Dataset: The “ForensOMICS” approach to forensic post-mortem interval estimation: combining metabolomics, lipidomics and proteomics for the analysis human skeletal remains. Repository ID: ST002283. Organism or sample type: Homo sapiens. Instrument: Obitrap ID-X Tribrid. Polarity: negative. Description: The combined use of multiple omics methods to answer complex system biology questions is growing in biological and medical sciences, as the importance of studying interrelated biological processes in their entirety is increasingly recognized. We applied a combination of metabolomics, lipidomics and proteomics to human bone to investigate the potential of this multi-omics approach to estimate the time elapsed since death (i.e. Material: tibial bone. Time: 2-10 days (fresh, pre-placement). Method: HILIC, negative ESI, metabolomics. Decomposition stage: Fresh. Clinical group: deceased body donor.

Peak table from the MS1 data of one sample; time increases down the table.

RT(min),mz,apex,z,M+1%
8.64,626.526,9.5e4,-,-
8.64,653.546,7.5e4,-,-
8.65,737.592,1.9e5,1,43
8.65,896.688,1.8e5,-,-
8.65,1102.858,5.1e4,-,-
8.65,783.596,4.8e4,-,-
8.65,1063.756,4.0e4,-,-
8.65,652.543,3.9e4,-,-
8.66,845.611,7.2e4,-,-
8.66,1002.706,4.7e4,-,-
8.67,1103.711,6.8e4,-,-
8.67,632.488,5.4e4,-,-
8.68,885.630,1.5e5,1,48
8.68,686.426,1.1e5,-,-
8.68,1058.711,6.2e4,-,-
8.68,1082.718,4.5e4,-,-
8.68,947.601,4.4e4,-,-
8.68,758.561,4.0e4,-,-
8.69,869.669,1.2e5,-,-
8.69,1002.719,8.4e4,-,-
8.69,781.580,4.1e4,-,-
8.70,1079.694,6.2e4,1,63
8.71,1075.762,1.5e5,-,-
8.71,846.645,8.8e4,-,-
8.71,1065.737,6.2e4,1,64
8.71,1053.720,3.9e4,-,-
8.72,642.376,1.8e5,-,-
8.72,809.614,1.7e5,-,-
8.72,685.422,1.3e5,-,-
8.72,1037.731,1.0e5,1,52
8.72,1127.713,4.5e4,-,-
8.72,1078.778,4.0e4,-,-
8.72,359.260,3.9e4,-,-
8.73,792.609,1.6e5,1,58
8.73,797.578,6.3e4,-,-
8.73,1105.714,5.4e4,-,-
8.73,1129.730,4.5e4,-,-
8.73,787.607,4.4e4,-,-
8.73,368.245,4.1e4,-,-
8.74,1044.736,1.4e5,-,-
8.74,811.590,8.7e4,1,61
8.76,1019.722,8.5e4,1,60
8.76,872.660,5.7e4,-,-
8.76,1067.739,5.1e4,-,-
8.76,446.261,3.8e4,-,-
8.77,1043.734,2.1e5,-,-
8.77,818.623,6.1e4,-,-
8.77,1111.718,4.7e4,-,-
8.77,726.385,4.4e4,-,-
8.77,823.589,4.2e4,-,-
8.78,1034.755,2.1e5,-,-
8.78,954.730,1.6e5,-,-
8.78,986.732,9.8e4,-,-
8.78,859.627,7.2e4,-,-
8.78,819.631,6.6e4,-,-
8.78,766.623,5.3e4,-,-
8.78,424.909,4.2e4,-,-
8.78,833.451,4.0e4,-,-
8.78,881.671,3.9e4,-,-
8.79,927.710,9.3e4,-,-
8.79,1076.766,9.1e4,1,75
8.79,695.581,9.0e4,1,57
8.80,708.613,2.1e5,1,48
8.80,624.555,1.5e5,1,49
8.80,925.694,1.3e5,-,-
8.80,1057.708,1.0e5,-,-
8.80,1039.702,8.3e4,1,65
8.80,847.627,5.2e4,-,-
8.80,1015.690,4.5e4,-,-
8.80,912.723,4.3e4,-,-
8.81,765.618,1.1e5,-,-
8.81,602.526,1.1e5,1,35
8.81,1038.718,4.9e4,-,-
8.81,698.586,4.4e4,-,-
8.81,582.878,4.0e4,-,-
8.82,721.596,1.6e5,1,54
8.82,629.545,4.7e4,-,-
8.82,760.524,3.9e4,-,-
8.83,872.678,1.1e5,1,57
8.83,1041.715,9.5e4,1,102
8.83,797.611,8.5e4,-,-
8.83,885.644,7.9e4,1,40
8.83,928.713,6.6e4,-,-
8.83,743.581,1.9e5,1,50
8.83,682.596,1.9e5,1,41
8.83,384.934,9.6e4,-,-
8.83,959.677,6.7e4,1,85
8.83,899.680,4.9e4,1,58
8.83,707.580,4.7e4,-,-
8.83,728.558,4.1e4,-,-
8.84,378.917,2.2e5,-,-
8.84,846.664,7.1e4,1,67
8.84,712.607,5.2e4,1,60
8.84,508.348,4.2e4,-,-
8.86,1084.709,1.5e5,1,65
8.86,935.707,5.3e4,-,-
8.86,656.580,3.9e4,-,-
8.87,1057.753,1.3e5,-,-
8.87,980.749,1.1e5,-,-
8.87,440.887,1.0e5,-,-
